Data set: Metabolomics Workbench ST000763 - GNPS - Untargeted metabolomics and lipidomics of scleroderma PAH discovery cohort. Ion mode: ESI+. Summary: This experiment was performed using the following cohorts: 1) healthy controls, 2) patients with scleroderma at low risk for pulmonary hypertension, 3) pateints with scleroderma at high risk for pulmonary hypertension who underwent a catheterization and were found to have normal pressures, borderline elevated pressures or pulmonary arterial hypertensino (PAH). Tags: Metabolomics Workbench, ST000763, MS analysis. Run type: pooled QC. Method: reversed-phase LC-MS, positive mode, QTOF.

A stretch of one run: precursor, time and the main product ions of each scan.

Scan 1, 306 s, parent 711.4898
│ # │ Ion m/z │ Abundance │
│ 1 │ 59.0627 │ 35 │
│ 2 │ 88.1111 │ 18 │
│ 3 │ 184.0766 │ 41 │
│ 4 │ 651.3663 │ 12 │
│ 5 │ 675.5411 │ 100 │

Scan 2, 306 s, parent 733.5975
│ # │ Ion m/z │ Abundance │
│ 1 │ 184.0732 │ 30 │
│ 2 │ 675.5445 │ 100 │
│ 3 │ 733.5967 │ 18 │

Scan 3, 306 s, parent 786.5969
│ # │ Ion m/z │ Abundance │
│ 1 │ 184.0723 │ 19 │
│ 2 │ 728.5192 │ 47 │
│ 3 │ 768.5703 │ 1 │
│ 4 │ 786.5951 │ 100 │

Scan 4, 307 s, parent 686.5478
│ # │ Ion m/z │ Abundance │
│ 1 │ 86.0961 │ 2 │
│ 2 │ 184.0728 │ 37 │
│ 3 │ 492.4830 │ 5 │
│ 4 │ 514.4611 │ 27 │
│ 5 │ 638.4561 │ 39 │
│ 6 │ 639.4570 │ 3 │
│ 7 │ 656.9920 │ 3 │
│ 8 │ 657.5322 │ 2 │
│ 9 │ 675.5472 │ 100 │
│ 10 │ 676.5498 │ 5 │

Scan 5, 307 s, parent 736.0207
│ # │ Ion m/z │ Abundance │
│ 1 │ 184.0724 │ 24 │
│ 2 │ 185.0775 │ 5 │
│ 3 │ 459.7793 │ 8 │
│ 4 │ 460.2826 │ 6 │
│ 5 │ 514.4608 │ 18 │
│ 6 │ 515.4590 │ 8 │
│ 7 │ 618.1818 │ 12 │
│ 8 │ 638.4476 │ 29 │
│ 9 │ 639.4475 │ 5 │
│ 10 │ 639.4726 │ 9 │
│ 11 │ 675.5504 │ 17 │
│ 12 │ 675.9916 │ 9 │
│ 13 │ 676.4676 │ 9 │
│ 14 │ 676.4963 │ 5 │
│ 15 │ 676.5591 │ 6 │
│ 16 │ 677.4951 │ 5 │
│ 17 │ 677.5518 │ 67 │
│ 18 │ 697.5255 │ 71 │
│ 19 │ 698.5353 │ 30 │
│ 20 │ 705.5100 │ 10 │
│ 21 │ 706.0154 │ 50 │
│ 22 │ 736.0224 │ 100 │

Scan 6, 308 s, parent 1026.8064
│ # │ Ion m/z │ Abundance │
│ 1 │ 104.1078 │ 2 │
│ 2 │ 622.4934 │ 3 │
│ 3 │ 638.4297 │ 3 │
│ 4 │ 638.4587 │ 3 │
│ 5 │ 638.4708 │ 5 │
│ 6 │ 675.5458 │ 2 │
│ 7 │ 681.5146 │ 4 │
│ 8 │ 681.5560 │ 39 │
│ 9 │ 682.5504 │ 3 │
│ 10 │ 697.5269 │ 98 │
│ 11 │ 698.5278 │ 21 │
│ 12 │ 927.6977 │ 3 │
│ 13 │ 1026.8054 │ 100 │

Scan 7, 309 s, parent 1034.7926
│ # │ Ion m/z │ Abundance │
│ 1 │ 514.4683 │ 3 │
│ 2 │ 638.4529 │ 17 │
│ 3 │ 644.2859 │ 3 │
│ 4 │ 697.5292 │ 100 │
│ 5 │ 698.5281 │ 5 │
│ 6 │ 1034.7933 │ 59 │

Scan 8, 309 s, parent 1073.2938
│ # │ Ion m/z │ Abundance │
│ 1 │ 104.1093 │ 13 │
│ 2 │ 514.4587 │ 14 │
│ 3 │ 569.4612 │ 8 │
│ 4 │ 638.4388 │ 11 │
│ 5 │ 639.4719 │ 4 │
│ 6 │ 694.5108 │ 2 │
│ 7 │ 697.4915 │ 5 │
│ 8 │ 697.5292 │ 70 │
│ 9 │ 698.5226 │ 40 │
│ 10 │ 1013.2266 │ 11 │
│ 11 │ 1033.1000 │ 6 │
│ 12 │ 1043.1113 │ 8 │
│ 13 │ 1043.4031 │ 8 │
│ 14 │ 1053.3633 │ 6 │
│ 15 │ 1073.2897 │ 100 │

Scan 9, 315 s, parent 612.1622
│ # │ Ion m/z │ Abundance │
│ 1 │ 207.0302 │ 13 │
│ 2 │ 223.0633 │ 29 │
│ 3 │ 266.9962 │ 7 │
│ 4 │ 281.0510 │ 88 │
│ 5 │ 297.0828 │ 57 │
│ 6 │ 299.0634 │ 10 │
│ 7 │ 355.0697 │ 90 │
│ 8 │ 357.0703 │ 3 │
│ 9 │ 371.1020 │ 8 │
│ 10 │ 373.0790 │ 10 │
│ 11 │ 487.0657 │ 2 │
│ 12 │ 595.1382 │ 25 │
│ 13 │ 612.1624 │ 100 │

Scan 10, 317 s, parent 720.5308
│ # │ Ion m/z │ Abundance │
│ 1 │ 100.1129 │ 2 │
│ 2 │ 621.3469 │ 100 │
│ 3 │ 720.5308 │ 10 │

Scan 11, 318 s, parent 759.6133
│ # │ Ion m/z │ Abundance │
│ 1 │ 184.0729 │ 25 │
│ 2 │ 701.5593 │ 100 │

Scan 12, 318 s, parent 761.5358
│ # │ Ion m/z │ Abundance │
│ 1 │ 184.0728 │ 26 │
│ 2 │ 185.0768 │ 6 │
│ 3 │ 540.4714 │ 3 │
│ 4 │ 664.4716 │ 8 │
│ 5 │ 701.9894 │ 4 │
│ 6 │ 702.5662 │ 15 │
│ 7 │ 703.5628 │ 100 │
│ 8 │ 723.5377 │ 9 │
│ 9 │ 731.5283 │ 9 │
